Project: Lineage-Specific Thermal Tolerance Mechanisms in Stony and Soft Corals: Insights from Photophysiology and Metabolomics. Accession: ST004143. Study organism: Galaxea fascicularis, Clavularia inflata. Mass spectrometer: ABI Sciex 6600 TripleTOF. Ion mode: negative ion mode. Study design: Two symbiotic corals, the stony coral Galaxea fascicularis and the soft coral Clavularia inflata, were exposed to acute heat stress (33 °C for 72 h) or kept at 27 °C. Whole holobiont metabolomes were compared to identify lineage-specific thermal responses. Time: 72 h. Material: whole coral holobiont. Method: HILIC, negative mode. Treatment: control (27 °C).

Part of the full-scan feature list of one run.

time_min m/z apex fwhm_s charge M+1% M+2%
0.02 99.925 1.7e4 24 - - -
0.04 94.980 1.5e4 23 - - -
0.14 223.027 3.8e3 17 - - -
0.16 502.845 2.1e3 10 - - -
0.17 304.810 1.9e3 14 - - -
0.19 293.175 2.9e3 21 - - -
0.22 485.136 2.1e3 3 1 21 -
0.22 417.870 2.0e3 4 - - -
0.23 289.085 9.4e3 2 1 19 -
0.24 317.082 2.5e3 1 1 18 -
0.25 502.845 2.6e3 11 - - -
0.26 251.146 1.7e3 15 - - -
0.29 409.105 1.2e4 2 1 29 -
0.29 472.100 2.3e3 2 - - -
0.30 316.919 3.6e3 9 - - -
0.31 571.849 2.1e3 5 - - -
0.35 213.055 1.2e4 3 - - -
0.37 414.391 1.9e4 4 - - -
0.37 415.392 1.8e4 3 - - -
0.37 411.892 1.8e4 3 - - -
0.37 413.393 1.4e4 2 - - -
0.37 396.906 1.1e4 2 - - -
0.37 395.907 1.1e4 2 - - -
0.37 416.388 9.0e3 4 1 42 -
0.37 397.906 5.9e3 2 - - -
0.37 432.875 5.9e3 2 - - -
0.37 240.022 4.8e3 2 - - -
0.37 424.941 4.8e3 2 - - -
0.37 422.886 4.2e3 2 - - -
0.37 421.888 4.1e3 2 - - -
0.37 384.939 3.9e3 2 - - -
0.37 433.872 3.8e3 2 - - -
0.37 425.939 3.7e3 2 - - -
0.37 241.022 3.6e3 2 - - -
0.37 539.127 2.8e3 2 - - -
0.37 383.939 2.7e3 3 - - -
0.38 148.952 2.9e4 3 - - -
0.38 435.041 2.4e4 3 1 23 99
0.38 664.062 2.0e4 3 1 37 -
0.38 389.068 1.9e4 2 - - -
0.38 98.949 1.5e4 3 - - -
0.38 388.083 1.4e4 3 - - -
0.38 750.845 1.3e4 3 - - -
0.38 752.843 1.1e4 3 - - -
0.38 199.017 9.7e3 3 - - -
0.38 430.093 9.6e3 3 - - -
0.38 348.064 9.1e3 3 - - -
0.38 766.840 8.2e3 3 - - -
0.38 169.007 7.5e3 3 - - -
0.38 768.835 6.2e3 3 - - -
0.38 492.971 6.2e3 3 - - -
0.38 764.843 6.0e3 3 - - -
0.38 456.107 6.0e3 3 - - -
0.38 351.051 5.7e3 3 - - -
0.38 221.055 5.2e3 3 - - -
0.38 325.037 5.0e3 3 - - -
0.38 526.933 4.3e3 3 - - -
0.38 770.834 4.2e3 3 - - -
0.38 494.971 4.1e3 3 - - -
0.38 780.856 3.9e3 3 - - -
0.38 359.056 3.7e3 3 - - -
0.38 528.931 3.6e3 3 - - -
0.38 490.972 3.6e3 2 - - -
0.38 137.035 3.5e3 3 - - -
0.38 476.978 2.7e3 3 - - -
0.38 273.006 2.5e3 4 - - -
0.38 778.857 2.3e3 3 - - -
0.39 533.384 3.2e4 2 1 32 -
0.39 509.326 2.9e4 3 1 35 -
0.39 571.399 2.5e4 2 - - -
0.39 230.995 2.2e4 3 - - -
0.39 517.352 2.2e4 2 - - -
0.39 601.444 2.0e4 2 - - -
0.39 459.289 1.9e4 3 - - -
0.39 779.545 1.9e4 3 - - -
0.39 692.118 1.9e4 3 1 50 -
0.39 801.622 1.7e4 2 - - -
0.39 847.643 1.7e4 3 1 43 -
0.39 861.646 1.7e4 3 1 50 -
0.39 889.670 1.3e4 2 - - -
0.39 316.092 1.3e4 3 1 18 -
0.39 479.351 1.2e4 3 1 28 -
0.39 833.623 1.2e4 2 1 48 -
0.39 683.451 1.2e4 3 - - -
0.39 541.315 1.2e4 3 1 29 -
0.39 191.045 1.2e4 3 - - -
0.39 543.368 1.1e4 2 - - -
0.39 282.044 1.1e4 3 - - -
0.39 569.384 1.1e4 5 - - -
0.39 465.336 1.0e4 4 - - -
0.39 489.274 1.0e4 3 - - -
0.39 444.072 1.0e4 3 - - -
0.39 1054.514 9.9e3 6 1 86 59
0.39 493.368 9.4e3 2 - - -
0.39 612.395 8.7e3 2 - - -
0.39 269.004 8.3e3 3 - - -
0.39 691.512 7.6e3 2 - - -
0.39 1018.547 7.4e3 2 - - -
0.39 545.659 6.5e3 2 - - -
0.39 164.034 6.4e3 3 - - -
